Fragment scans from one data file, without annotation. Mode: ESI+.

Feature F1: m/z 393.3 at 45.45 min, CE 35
  242.1  444
  288.3  1000
  302.9  701
  320.6  749
  330.3  408
  348.8  412
  349.8  503
  356.5  425
  374.9  357
  378.6  695
  379.7  428
  381.2  597
  383.7  646
  384.6  602

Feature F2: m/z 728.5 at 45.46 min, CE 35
  288.1  1000
  441.2  64
  637.5  46
  709.7  60
  710.6  145
  711.5  98
  712.9  46
  713.8  73
  716.6  53
  719.3  72

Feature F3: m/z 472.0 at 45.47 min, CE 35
  342.1  477
  402.0  312
  427.1  397
  428.2  625
  429.4  478
  445.9  419
  448.4  308
  452.3  359
  453.3  811
  454.3  1000
  460.0  564
  462.2  677
  463.0  684
  465.3  457

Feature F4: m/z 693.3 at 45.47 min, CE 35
  465.3  201
  579.3  243
  608.2  213
  633.8  209
  648.5  205
  651.8  214
  674.6  776
  675.3  366
  678.2  271
  679.6  479
  680.7  323
  683.7  1000
  684.4  367
  687.7  160

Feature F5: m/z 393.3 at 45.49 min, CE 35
  242.1  447
  270.2  267
  288.2  1000
  302.9  146
  305.6  121
  321.2  94
  321.9  84
  349.0  111
  349.8  88
  379.4  116
  383.3  126
  384.6  153
  386.8  90
  393.7  85

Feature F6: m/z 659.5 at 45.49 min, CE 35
  514.3  79
  530.0  41
  530.6  256
  531.4  49
  575.4  80
  640.9  123
  641.8  318
  650.1  1000
  651.0  66

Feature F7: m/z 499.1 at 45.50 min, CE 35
  342.3  283
  455.2  303
  475.4  298
  479.8  351
  481.1  736
  483.3  448
  484.4  590
  486.5  672
  487.6  654
  489.6  472
  490.4  1000
  491.3  327
  492.6  377
  498.9  431

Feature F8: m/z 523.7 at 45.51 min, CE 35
  464.2  292
  479.2  306
  480.6  405
  481.4  229
  497.0  235
  505.2  371
  506.2  397
  507.7  220
  509.5  277
  511.5  1000
  514.0  619
  514.9  642
  516.1  447
  523.6  285

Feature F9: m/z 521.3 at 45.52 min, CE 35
  449.0  318
  450.1  274
  477.2  392
  479.1  287
  495.0  286
  503.2  905
  505.6  343
  506.5  395
  507.2  301
  508.8  800
  509.8  421
  511.5  622
  512.6  854
  514.8  1000

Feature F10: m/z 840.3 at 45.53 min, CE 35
  684.0  202
  706.2  220
  764.6  203
  769.7  203
  770.9  207
  774.3  215
  777.3  243
  778.7  288
  796.3  188
  821.3  325
  822.0  1000
  822.8  232
  824.4  217
  825.8  250

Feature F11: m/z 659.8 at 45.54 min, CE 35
  345.3  64
  460.4  58
  497.2  42
  514.2  124
  530.6  398
  531.4  85
  575.4  119
  641.2  400
  642.1  241
  649.9  1000
  650.6  755

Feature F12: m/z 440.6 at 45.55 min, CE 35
  175.1  150
  201.0  175
  230.8  126
  240.0  106
  258.0  108
  274.2  386
  346.2  117
  358.2  114
  422.2  314
  423.3  250
  428.2  792
  429.5  1000
  430.4  670
  431.5  191

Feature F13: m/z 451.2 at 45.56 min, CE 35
  363.1  286
  364.1  423
  406.9  360
  408.0  461
  409.0  413
  424.6  276
  430.8  253
  433.0  572
  436.5  340
  440.1  294
  440.9  784
  441.9  1000
  444.6  556
  448.1  270

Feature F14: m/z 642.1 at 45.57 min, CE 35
  345.3  67
  460.3  87
  569.1  44
  577.5  73
  624.3  65
  633.1  1000

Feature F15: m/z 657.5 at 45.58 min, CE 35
  274.3  41
  460.4  44
  528.7  173
  575.5  190
  639.4  760
  640.1  58
  648.3  1000

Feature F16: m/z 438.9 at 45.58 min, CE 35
  175.0  52
  230.8  124
  274.2  619
  288.3  180
  345.2  276
  353.2  59
  418.6  469
  419.3  105
  420.7  68
  422.6  155
  426.7  1000
  427.8  582
  428.8  287
  432.5  57

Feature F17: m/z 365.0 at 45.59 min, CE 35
  184.9  316
  213.0  1000
  250.6  52
  281.1  79
  288.2  269
  320.9  122
  332.2  57
  338.9  71
  345.4  69
  347.1  152
  348.1  60
  351.2  70
  360.5  61
  364.9  178

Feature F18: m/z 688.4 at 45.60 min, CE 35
  345.3  398
  460.3  1000
  558.5  41
  669.7  64
  670.5  69
  671.4  106
  672.6  103
  678.7  181

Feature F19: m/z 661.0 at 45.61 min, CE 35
  531.1  62
  531.8  84
  588.7  48
  642.7  290
  643.4  130
  645.2  57
  646.0  41
  647.1  45
  651.6  1000

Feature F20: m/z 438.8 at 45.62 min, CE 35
  175.0  47
  230.7  112
  274.3  537
  279.2  42
  288.2  159
  314.4  63
  345.2  212
  353.0  53
  418.7  558
  420.8  73
  422.5  121
  426.6  1000
  427.7  480
  428.7  199

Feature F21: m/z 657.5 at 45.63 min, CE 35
  274.3  42
  528.9  212
  575.3  203
  595.5  48
  639.4  724
  648.3  1000

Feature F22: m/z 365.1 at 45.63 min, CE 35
  185.1  440
  213.0  1000
  251.0  94
  276.6  100
  288.3  335
  307.0  76
  320.7  104
  321.8  190
  347.2  227
  350.9  160
  353.2  141
  355.6  125
  361.8  75
  364.9  129

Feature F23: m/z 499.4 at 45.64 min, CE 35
  426.8  381
  456.1  771
  458.2  492
  480.8  874
  482.0  1000
  483.2  458
  484.6  834
  486.7  844
  487.5  399
  488.9  392
  489.9  871
  490.8  408
  492.9  606
  494.1  418

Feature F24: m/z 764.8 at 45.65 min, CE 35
  672.0  378
  700.6  436
  701.8  374
  706.1  337
  707.8  465
  709.1  362
  720.5  634
  722.0  456
  745.6  466
  746.7  815
  747.3  1000
  748.2  634
  748.9  691
  755.2  348

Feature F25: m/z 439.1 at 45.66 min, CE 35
  175.0  61
  230.8  117
  274.2  621
  279.3  43
  288.2  186
  345.2  240
  353.1  57
  418.9  552
  420.5  46
  422.6  112
  426.7  1000
  427.7  623
  428.9  245
  432.6  108

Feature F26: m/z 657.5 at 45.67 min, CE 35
  274.3  63
  506.8  52
  528.7  188
  575.4  211
  639.4  716
  640.0  50
  648.3  1000

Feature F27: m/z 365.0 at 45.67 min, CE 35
  212.8  983
  277.0  217
  277.7  314
  288.2  316
  311.2  219
  318.7  242
  320.4  274
  321.0  1000
  328.0  328
  336.8  253
  347.3  463
  353.3  498
  356.0  747
  365.1  374

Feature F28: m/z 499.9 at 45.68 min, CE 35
  455.2  597
  456.1  570
  471.9  421
  481.0  518
  482.0  932
  483.2  528
  484.3  903
  486.1  660
  487.0  602
  487.8  926
  488.8  540
  489.8  467
  490.5  1000
  491.3  991

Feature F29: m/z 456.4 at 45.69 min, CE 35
  274.1  72
  345.3  222
  395.1  104
  412.7  123
  416.5  204
  435.7  182
  438.2  152
  439.0  65
  440.3  380
  441.6  365
  444.3  1000
  445.2  65
  446.2  329
  447.1  67

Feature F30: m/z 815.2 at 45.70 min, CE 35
  700.1  356
  736.9  450
  742.1  445
  745.5  724
  747.4  318
  752.4  327
  795.9  413
  796.9  1000
  797.7  335
  799.7  373
  801.0  585
  801.9  317
  803.0  502
  805.2  334
